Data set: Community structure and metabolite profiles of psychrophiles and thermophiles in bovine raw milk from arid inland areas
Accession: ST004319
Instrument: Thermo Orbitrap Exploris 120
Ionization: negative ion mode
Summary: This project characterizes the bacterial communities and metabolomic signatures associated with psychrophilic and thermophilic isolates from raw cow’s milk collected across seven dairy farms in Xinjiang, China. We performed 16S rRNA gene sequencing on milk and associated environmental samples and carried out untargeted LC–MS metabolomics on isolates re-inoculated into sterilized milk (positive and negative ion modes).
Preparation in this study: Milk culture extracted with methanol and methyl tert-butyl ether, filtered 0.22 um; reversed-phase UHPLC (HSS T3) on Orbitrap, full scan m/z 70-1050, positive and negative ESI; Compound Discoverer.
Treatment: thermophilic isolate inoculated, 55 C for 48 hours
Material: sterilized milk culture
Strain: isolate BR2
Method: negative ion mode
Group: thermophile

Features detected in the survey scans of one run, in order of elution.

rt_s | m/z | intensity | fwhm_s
346 | 318.8883 | 2.1e4 | 3
346 | 312.0959 | 1.7e4 | 3
347 | 823.3678 | 3.6e4 | 2
347 | 551.3816 | 3.1e4 | 3
347 | 288.0452 | 2.9e4 | 2
347 | 271.1207 | 2.8e4 | 21
347 | 473.3286 | 2.7e4 | 1
347 | 429.1992 | 2.2e4 | 5
347 | 115.0041 | 2.0e4 | 3
347 | 700.4981 | 1.9e4 | 2
347 | 821.5690 | 1.8e4 | 3
347 | 583.2988 | 1.8e4 | 3
347 | 409.2361 | 1.6e5 | 4
347 | 132.8683 | 1.5e5 | 53
347 | 456.0291 | 8.0e4 | 30
347 | 360.2764 | 6.2e4 | 3
347 | 458.0265 | 4.1e4 | 27
347 | 196.9849 | 2.6e4 | 7
347 | 256.0946 | 2.1e4 | 2
347 | 475.2005 | 5.4e4 | 10
347 | 700.4412 | 5.9e4 | 1
347 | 345.2655 | 4.3e4 | 6
347 | 355.2248 | 2.9e4 | 5
347 | 329.1534 | 2.5e4 | 4
347 | 146.9617 | 1.8e4 | 2
348 | 592.1005 | 1.7e5 | 3
348 | 457.0258 | 1.2e5 | 35
348 | 647.0412 | 8.7e4 | 3
348 | 118.9272 | 7.6e4 | 3
348 | 785.4755 | 7.1e4 | 1
348 | 697.3940 | 3.5e4 | 3
348 | 695.4687 | 3.1e4 | 8
348 | 545.0791 | 3.1e4 | 2
348 | 891.4022 | 2.8e4 | 3
348 | 211.0990 | 2.0e4 | 3
348 | 160.9400 | 1.9e4 | 4
348 | 565.0816 | 1.2e5 | 3
348 | 675.0360 | 8.5e4 | 2
348 | 555.1043 | 4.6e4 | 2
348 | 490.1879 | 3.0e4 | 2
348 | 642.2714 | 2.8e4 | 5
348 | 634.3176 | 2.4e4 | 3
348 | 533.3167 | 2.4e4 | 2
348 | 324.0218 | 2.3e4 | 3
348 | 143.0354 | 2.3e4 | 8
348 | 586.0825 | 2.2e4 | 7
348 | 375.2755 | 2.2e4 | 2
348 | 510.1732 | 2.1e4 | 3
348 | 341.3068 | 9.4e4 | 11
348 | 142.9294 | 5.3e4 | 10
348 | 439.4169 | 2.6e4 | 9
348 | 114.0565 | 2.6e4 | 3
348 | 548.2996 | 2.5e4 | 1
348 | 334.0517 | 2.2e4 | 3
349 | 855.4253 | 1.1e5 | 3
349 | 258.0527 | 3.7e4 | 3
349 | 299.2238 | 3.2e4 | 3
349 | 122.0000 | 2.7e4 | 22
349 | 419.0517 | 2.4e4 | 4
349 | 164.0722 | 1.6e4 | 3
349 | 198.9890 | 2.2e4 | 2
349 | 600.0446 | 2.2e4 | 3
349 | 676.4986 | 1.8e4 | 2
349 | 239.9133 | 1.7e4 | 2
349 | 503.0560 | 4.6e4 | 6
349 | 582.0344 | 2.7e4 | 1
349 | 182.9892 | 2.7e4 | 22
349 | 466.0580 | 2.4e4 | 3
349 | 459.0242 | 2.3e4 | 4
349 | 539.1281 | 4.1e4 | 4
349 | 171.1395 | 3.2e4 | 4
349 | 930.6107 | 3.1e4 | 6
349 | 669.0867 | 2.4e4 | 2
349 | 256.8470 | 2.3e4 | 3
349 | 647.3158 | 2.2e4 | 1
350 | 172.9584 | 1.4e5 | 48
350 | 377.0866 | 3.2e4 | 9
350 | 465.0575 | 7.0e4 | 13
350 | 341.2704 | 3.2e4 | 6
350 | 716.1600 | 2.3e4 | 4
350 | 273.8837 | 2.2e4 | 2
350 | 891.1782 | 4.4e4 | 5
350 | 155.9943 | 3.7e4 | 11
350 | 706.4765 | 3.0e4 | 3
351 | 860.5374 | 1.5e5 | 2
351 | 313.2394 | 5.7e4 | 21
351 | 581.4366 | 3.3e4 | 10
351 | 730.5782 | 3.1e4 | 3
351 | 509.2903 | 2.6e4 | 2
351 | 815.4379 | 2.6e4 | 2
351 | 547.2846 | 1.2e5 | 2
351 | 489.1315 | 1.0e5 | 3
351 | 653.3034 | 4.8e4 | 2
351 | 655.3066 | 3.9e4 | 2
351 | 692.5418 | 3.0e4 | 3
351 | 267.1973 | 2.8e4 | 8
351 | 845.3761 | 2.4e4 | 2
351 | 543.1061 | 1.1e5 | 25
351 | 211.1345 | 6.8e4 | 3
351 | 617.0979 | 5.0e4 | 2
351 | 692.1367 | 3.4e4 | 2
351 | 597.3156 | 2.8e4 | 2
351 | 194.9004 | 2.7e4 | 5
351 | 638.2889 | 2.3e4 | 2
351 | 355.2248 | 2.0e4 | 2
351 | 449.1748 | 1.8e5 | 3
351 | 602.0729 | 5.4e4 | 8
351 | 905.3434 | 4.3e4 | 2
351 | 355.3226 | 4.0e4 | 10
351 | 513.1231 | 3.8e4 | 3
351 | 299.0994 | 3.4e4 | 8
351 | 493.3606 | 3.1e4 | 5
351 | 876.5078 | 2.7e4 | 4
351 | 605.0449 | 2.3e4 | 3
352 | 347.0114 | 1.5e5 | 31
352 | 856.6092 | 3.6e4 | 8
352 | 533.3169 | 3.1e4 | 3
352 | 397.3698 | 2.4e4 | 4
352 | 861.6429 | 2.3e4 | 3
352 | 256.0734 | 2.1e4 | 4
352 | 463.3112 | 1.9e4 | 2
352 | 382.9886 | 3.1e4 | 3
352 | 553.3089 | 3.1e4 | 4
352 | 257.0701 | 3.0e4 | 3
352 | 814.4359 | 2.8e4 | 10
352 | 239.0778 | 2.1e4 | 3
352 | 353.2163 | 2.0e4 | 2
352 | 482.0475 | 8.9e4 | 23
352 | 533.2289 | 3.5e4 | 2
352 | 603.0732 | 3.3e4 | 5
352 | 396.0623 | 2.6e4 | 1
352 | 660.4998 | 2.4e4 | 2
353 | 529.3066 | 1.3e5 | 2
353 | 629.0944 | 6.4e4 | 2
353 | 389.2918 | 5.8e4 | 5
353 | 711.0532 | 5.8e4 | 3
353 | 299.0273 | 4.3e4 | 2
353 | 730.5409 | 3.9e4 | 10
353 | 510.1038 | 3.2e4 | 8
353 | 113.0248 | 3.2e4 | 5
353 | 117.0198 | 2.5e4 | 6
353 | 669.0886 | 2.5e4 | 2
353 | 656.1136 | 1.2e5 | 2
353 | 739.0487 | 8.0e4 | 3
353 | 435.2530 | 5.2e4 | 6
353 | 561.0250 | 3.9e4 | 11
353 | 527.1149 | 3.4e4 | 19
353 | 674.5169 | 2.7e4 | 8
353 | 273.9729 | 2.4e4 | 3
353 | 115.0405 | 2.3e4 | 2
353 | 395.3904 | 2.0e4 | 3
353 | 573.3334 | 9.2e4 | 3
353 | 707.1515 | 3.6e4 | 3
353 | 905.5435 | 2.9e4 | 10
353 | 194.9123 | 3.0e4 | 14
353 | 789.5506 | 2.7e4 | 3
354 | 323.2238 | 8.4e4 | 2
354 | 242.0830 | 6.2e4 | 2
354 | 283.2287 | 2.8e4 | 7
354 | 756.5916 | 2.6e4 | 3
354 | 439.4166 | 2.3e4 | 1
354 | 533.3166 | 2.2e4 | 2
354 | 349.0091 | 2.0e4 | 2
354 | 345.0326 | 6.8e4 | 2
354 | 419.2117 | 5.4e4 | 2
354 | 565.3166 | 4.4e4 | 4
354 | 179.1082 | 3.7e4 | 2
354 | 955.1898 | 3.6e4 | 5
354 | 642.2710 | 3.2e4 | 6
354 | 768.5543 | 2.7e4 | 3
354 | 367.2317 | 2.5e4 | 4
354 | 651.0903 | 2.3e4 | 3
354 | 679.5651 | 1.9e4 | 3
354 | 439.1264 | 1.5e5 | 2
354 | 309.2080 | 6.8e4 | 5
354 | 407.1883 | 6.8e4 | 3
354 | 566.3484 | 3.2e4 | 3
354 | 185.0825 | 2.9e4 | 7
354 | 138.9711 | 2.7e4 | 4
354 | 528.1834 | 2.6e4 | 4
354 | 821.6336 | 2.4e4 | 2
355 | 819.3187 | 6.9e4 | 2
355 | 526.1167 | 5.0e4 | 29
355 | 617.3592 | 4.7e4 | 2
355 | 585.0825 | 4.7e4 | 24
355 | 565.0811 | 4.2e4 | 4
355 | 196.9848 | 3.3e4 | 4
355 | 801.3074 | 5.8e4 | 2
355 | 641.0928 | 5.3e4 | 28
355 | 545.0797 | 2.9e4 | 6
355 | 131.0354 | 2.6e4 | 2
355 | 603.1418 | 6.2e4 | 13
355 | 576.1142 | 5.7e4 | 4
355 | 397.1598 | 4.6e4 | 3
355 | 661.3851 | 3.1e4 | 2
355 | 965.2158 | 2.9e4 | 2
355 | 605.0436 | 2.4e4 | 3
356 | 181.0722 | 3.6e4 | 8
356 | 269.0283 | 2.5e4 | 2
356 | 115.9211 | 1.4e5 | 67
